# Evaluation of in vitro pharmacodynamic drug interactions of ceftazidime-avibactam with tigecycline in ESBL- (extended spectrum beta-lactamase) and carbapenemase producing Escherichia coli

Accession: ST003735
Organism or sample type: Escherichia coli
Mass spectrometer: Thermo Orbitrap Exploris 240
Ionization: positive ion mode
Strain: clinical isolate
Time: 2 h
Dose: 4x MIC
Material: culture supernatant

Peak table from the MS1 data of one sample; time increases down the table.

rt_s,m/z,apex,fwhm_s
309,397.2554,1.4e6,8
309,414.2345,6.8e5,18
310,84.0805,7.0e5,7
310,229.1468,6.3e5,9
310,132.0654,1.9e6,111
310,428.2500,1.5e6,13
310,440.2499,1.4e6,16
310,458.2283,1.0e6,7
310,322.1758,8.8e5,7
311,69.0697,1.8e6,7
311,181.0970,1.2e6,11
311,321.1556,1.0e6,22
312,118.0861,4.5e6,8
312,646.3912,2.2e6,8
312,276.1592,1.2e6,7
312,577.3698,7.7e5,7
312,243.1161,6.2e5,10
313,240.1454,3.2e6,7
313,104.1069,1.4e6,9
313,277.1676,1.2e6,9
313,117.1021,9.6e5,10
313,625.3370,9.5e5,8
313,382.1946,6.0e5,8
314,595.3264,7.8e6,6
314,259.1439,2.6e6,7
314,90.0548,2.3e6,64
314,342.1455,2.2e6,9
314,635.3754,1.6e6,7
314,579.2985,7.7e5,7
315,118.0861,6.9e6,4
315,358.1194,4.1e6,8
315,686.4226,2.7e6,8
315,649.3911,1.3e6,8
316,360.2126,7.7e6,15
316,593.3649,4.3e6,8
316,449.2156,2.4e6,19
316,120.0653,2.4e6,100
316,245.1316,2.2e6,9
316,548.3107,1.9e6,8
316,639.3196,9.9e5,7
316,679.3679,6.5e5,7
317,217.1368,2.5e6,10
317,534.2950,2.1e6,7
317,547.3267,2.0e6,9
317,256.0966,1.1e6,10
317,708.4279,9.2e5,19
317,588.3594,8.2e5,14
317,664.4017,8.2e5,14
318,481.2652,4.7e6,7
318,366.2021,1.5e6,9
318,545.3111,6.6e5,9
318,513.2813,6.2e5,8
319,525.3025,2.4e6,14
319,637.3577,1.3e6,8
319,84.0806,1.2e6,11
319,383.2479,1.1e6,15
320,69.0697,4.5e6,6
320,412.2634,2.6e6,15
320,144.1017,2.4e6,15
320,227.1389,1.7e6,45
320,171.1490,1.0e6,7
320,215.1450,8.2e5,15
320,562.2895,7.8e5,12
320,123.0843,5.9e5,30
321,356.2178,8.4e5,13
321,430.2739,7.6e5,22
322,72.0806,7.4e6,19
322,120.0806,7.1e6,17
322,382.2446,3.9e6,19
322,218.1514,1.0e6,7
322,396.2103,6.6e5,10
322,639.4070,6.4e5,10
323,213.1232,3.3e6,20
323,115.0864,2.4e6,12
323,424.2075,1.7e6,8
323,293.1128,1.3e6,7
323,625.3910,1.0e6,14
323,412.1839,9.6e5,15
323,638.4227,3.4e6,10
323,610.3076,1.2e6,7
323,72.0794,1.1e6,15
323,228.1630,1.0e6,7
323,316.1863,8.3e5,34
323,132.1069,7.7e5,9
324,69.0697,6.1e6,5
324,92.1101,4.2e6,10
324,300.1915,1.5e6,16
324,691.4223,1.5e6,9
324,601.3911,1.2e6,10
324,618.3236,7.2e5,9
324,199.1076,6.5e5,20
325,211.1440,5.7e6,10
325,173.1283,2.9e6,14
325,229.1675,1.6e6,9
325,133.1079,1.2e6,9
326,132.1050,4.3e6,15
326,178.0861,3.4e6,15
326,639.4258,1.2e6,10
326,257.1606,1.1e6,8
326,433.2418,1.1e6,19
